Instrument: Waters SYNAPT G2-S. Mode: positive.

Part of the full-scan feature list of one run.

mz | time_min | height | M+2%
182.128 | 12.68 | 1.9e2 | -
188.118 | 12.74 | 3.1e2 | -
251.046 | 12.74 | 2.2e2 | -
158.097 | 12.80 | 1.1e3 | -
111.092 | 12.80 | 9.1e2 | -
243.117 | 12.80 | 7.2e2 | -
175.133 | 12.80 | 5.9e2 | -
218.108 | 12.80 | 5.8e2 | -
685.208 | 12.80 | 3.6e2 | -
259.116 | 12.80 | 3.5e2 | -
299.147 | 12.80 | 2.7e2 | -
421.148 | 12.80 | 2.5e2 | -
429.321 | 12.80 | 2.4e2 | -
214.253 | 12.80 | 2.2e2 | -
123.092 | 12.88 | 1.4e3 | -
162.103 | 12.88 | 8.1e2 | -
467.205 | 12.88 | 5.9e2 | -
399.179 | 12.88 | 5.6e2 | -
285.203 | 12.88 | 4.6e2 | -
149.107 | 12.88 | 3.9e2 | -
172.112 | 12.88 | 3.7e2 | -
415.153 | 12.88 | 3.2e2 | -
168.112 | 12.88 | 2.8e2 | -
207.097 | 12.88 | 2.2e2 | -
244.157 | 12.88 | 2.2e2 | -
201.115 | 12.88 | 2.0e2 | -
832.237 | 12.88 | 2.0e2 | -
274.096 | 12.88 | 2.0e2 | -
231.101 | 12.88 | 1.8e2 | -
846.701 | 12.88 | 1.8e2 | -
365.136 | 12.93 | 1.4e3 | -
138.103 | 12.93 | 1.1e3 | -
136.087 | 12.93 | 5.5e2 | -
165.102 | 12.93 | 3.7e2 | -
347.130 | 12.93 | 2.7e2 | -
221.075 | 12.93 | 2.5e2 | -
100.076 | 12.93 | 2.2e2 | -
200.183 | 12.93 | 2.2e2 | -
282.279 | 12.93 | 2.1e2 | -
274.171 | 13.01 | 4.9e2 | -
358.369 | 13.01 | 3.3e2 | -
199.095 | 13.01 | 2.5e2 | -
137.108 | 13.07 | 9.6e2 | -
103.076 | 13.07 | 4.7e2 | -
395.890 | 13.15 | 6.8e2 | -
368.871 | 13.21 | 1.8e3 | -
274.874 | 13.21 | 1.5e3 | -
248.870 | 13.21 | 1.5e3 | -
436.858 | 13.21 | 1.4e3 | -
216.923 | 13.21 | 1.2e3 | -
420.885 | 13.21 | 1.1e3 | -
463.875 | 13.21 | 9.9e2 | -
452.832 | 13.21 | 9.5e2 | -
234.894 | 13.21 | 9.4e2 | -
190.912 | 13.21 | 9.3e2 | -
112.896 | 13.21 | 9.0e2 | -
682.795 | 13.21 | 9.0e2 | -
384.845 | 13.21 | 8.6e2 | -
684.202 | 13.21 | 8.1e2 | -
123.941 | 13.21 | 7.9e2 | -
479.849 | 13.21 | 7.3e2 | -
808.742 | 13.21 | 7.0e2 | -
520.819 | 13.21 | 6.9e2 | -
139.915 | 13.21 | 6.3e2 | -
250.869 | 13.21 | 6.0e2 | -
185.114 | 13.21 | 6.0e2 | -
354.894 | 13.21 | 5.9e2 | -
114.893 | 13.21 | 5.8e2 | -
615.821 | 13.21 | 5.5e2 | -
674.767 | 13.21 | 4.9e2 | -
386.843 | 13.21 | 4.7e2 | -
464.860 | 13.21 | 4.6e2 | -
264.845 | 13.21 | 4.5e2 | -
342.865 | 13.21 | 4.2e2 | -
292.074 | 13.21 | 3.9e2 | -
289.067 | 13.21 | 3.6e2 | -
146.981 | 13.26 | 1.8e3 | -
530.847 | 13.26 | 1.7e3 | -
634.876 | 13.26 | 1.7e3 | -
498.901 | 13.26 | 1.7e3 | -
598.835 | 13.26 | 1.7e3 | -
750.784 | 13.26 | 1.3e3 | -
838.838 | 13.26 | 1.3e3 | -
478.834 | 13.26 | 1.3e3 | -
352.897 | 13.26 | 1.2e3 | -
326.886 | 13.26 | 1.1e3 | -
844.777 | 13.26 | 1.1e3 | -
410.849 | 13.26 | 1.1e3 | -
259.916 | 13.26 | 1.0e3 | -
614.808 | 13.26 | 1.0e3 | -
260.899 | 13.26 | 9.3e2 | -
640.820 | 13.26 | 8.4e2 | -
504.846 | 13.26 | 7.8e2 | -
656.791 | 13.26 | 7.3e2 | -
776.795 | 13.26 | 7.1e2 | -
124.923 | 13.26 | 6.6e2 | -
396.873 | 13.26 | 6.2e2 | -
556.858 | 13.26 | 6.1e2 | -
438.855 | 13.26 | 5.2e2 | -
370.869 | 13.26 | 4.8e2 | -
249.048 | 13.26 | 4.3e2 | -
836.740 | 13.26 | 4.3e2 | -
373.218 | 13.26 | 4.0e2 | -
268.850 | 13.26 | 4.0e2 | -
151.098 | 13.35 | 5.2e2 | -
153.114 | 13.35 | 4.7e2 | -
133.064 | 13.40 | 1.2e3 | -
156.890 | 13.48 | 1.6e3 | -
184.885 | 13.48 | 1.4e3 | -
213.889 | 13.48 | 1.2e3 | -
197.917 | 13.48 | 6.3e2 | -
149.988 | 13.48 | 2.2e2 | -
241.884 | 13.54 | 1.4e3 | -
225.912 | 13.54 | 3.6e2 | -
196.888 | 13.54 | 3.3e2 | -
202.895 | 13.54 | 2.7e2 | -
111.969 | 13.62 | 1.7e3 | -
145.930 | 13.62 | 1.3e3 | -
258.886 | 13.62 | 1.1e3 | -
127.978 | 13.62 | 5.7e2 | -
112.980 | 13.62 | 3.9e2 | -
155.960 | 13.62 | 3.8e2 | -
201.888 | 13.68 | 1.4e3 | -
101.940 | 13.68 | 1.3e3 | -
307.860 | 13.68 | 1.2e3 | -
279.864 | 13.68 | 1.1e3 | -
193.917 | 13.68 | 1.1e3 | -
136.463 | 13.68 | 7.3e2 | -
186.957 | 13.68 | 6.5e2 | -
115.979 | 13.68 | 6.0e2 | -
100.932 | 13.68 | 6.0e2 | -
189.945 | 13.68 | 4.7e2 | -
453.783 | 13.68 | 4.6e2 | -
216.932 | 13.68 | 3.2e2 | -
408.786 | 13.68 | 3.2e2 | -
220.924 | 13.68 | 3.1e2 | -
211.926 | 13.68 | 2.9e2 | -
110.960 | 13.68 | 2.9e2 | -
248.905 | 13.68 | 1.8e2 | -
131.950 | 13.73 | 1.8e3 | -
247.892 | 13.73 | 1.6e3 | -
196.912 | 13.73 | 1.6e3 | -
135.992 | 13.73 | 1.3e3 | -
303.884 | 13.73 | 1.3e3 | -
275.888 | 13.73 | 1.2e3 | -
124.956 | 13.73 | 1.1e3 | -
218.867 | 13.73 | 1.1e3 | -
234.862 | 13.73 | 9.5e2 | -
392.815 | 13.73 | 8.8e2 | -
276.883 | 13.73 | 7.4e2 | -
217.860 | 13.73 | 7.4e2 | -
219.898 | 13.73 | 7.1e2 | -
172.862 | 13.73 | 6.0e2 | -
160.964 | 13.73 | 5.8e2 | -
188.938 | 13.73 | 5.6e2 | -
280.865 | 13.73 | 5.6e2 | -
260.862 | 13.73 | 5.3e2 | -
139.964 | 13.73 | 4.9e2 | -
246.863 | 13.73 | 4.9e2 | -
325.868 | 13.73 | 4.8e2 | -
173.931 | 13.73 | 3.8e2 | -
116.927 | 13.73 | 3.8e2 | -
329.848 | 13.73 | 3.3e2 | -
288.922 | 13.73 | 2.1e2 | -
411.755 | 13.81 | 9.0e2 | -
149.907 | 13.81 | 7.7e2 | -
322.889 | 13.81 | 5.5e2 | -
192.932 | 13.81 | 5.5e2 | -
196.410 | 13.81 | 4.3e2 | -
246.897 | 13.81 | 3.1e2 | -
348.885 | 13.81 | 3.0e2 | -
122.970 | 13.81 | 2.7e2 | -
289.912 | 13.81 | 1.8e2 | -
149.956 | 13.87 | 4.5e2 | -
133.912 | 13.87 | 4.1e2 | -
177.968 | 13.87 | 4.0e2 | -
409.762 | 13.87 | 3.5e2 | -
260.890 | 13.87 | 3.2e2 | -
135.946 | 13.87 | 2.6e2 | -
234.940 | 13.87 | 2.6e2 | -
408.854 | 13.87 | 2.4e2 | -
113.952 | 13.87 | 2.1e2 | -
190.949 | 13.87 | 1.9e2 | -
156.993 | 13.87 | 1.5e2 | -
286.921 | 13.95 | 9.9e2 | -
269.910 | 13.95 | 8.6e2 | -
197.909 | 13.95 | 7.6e2 | -
227.882 | 13.95 | 5.5e2 | -
263.866 | 13.95 | 5.2e2 | -
266.915 | 13.95 | 4.1e2 | -
140.971 | 13.95 | 3.3e2 | -
174.938 | 13.95 | 2.8e2 | -
115.939 | 13.95 | 2.6e2 | -
128.971 | 13.95 | 2.4e2 | -
193.946 | 13.95 | 2.2e2 | -
180.921 | 13.95 | 2.2e2 | -
143.971 | 13.95 | 2.0e2 | -
222.960 | 14.00 | 7.8e2 | -
367.828 | 14.00 | 5.5e2 | -
251.901 | 14.00 | 3.9e2 | -
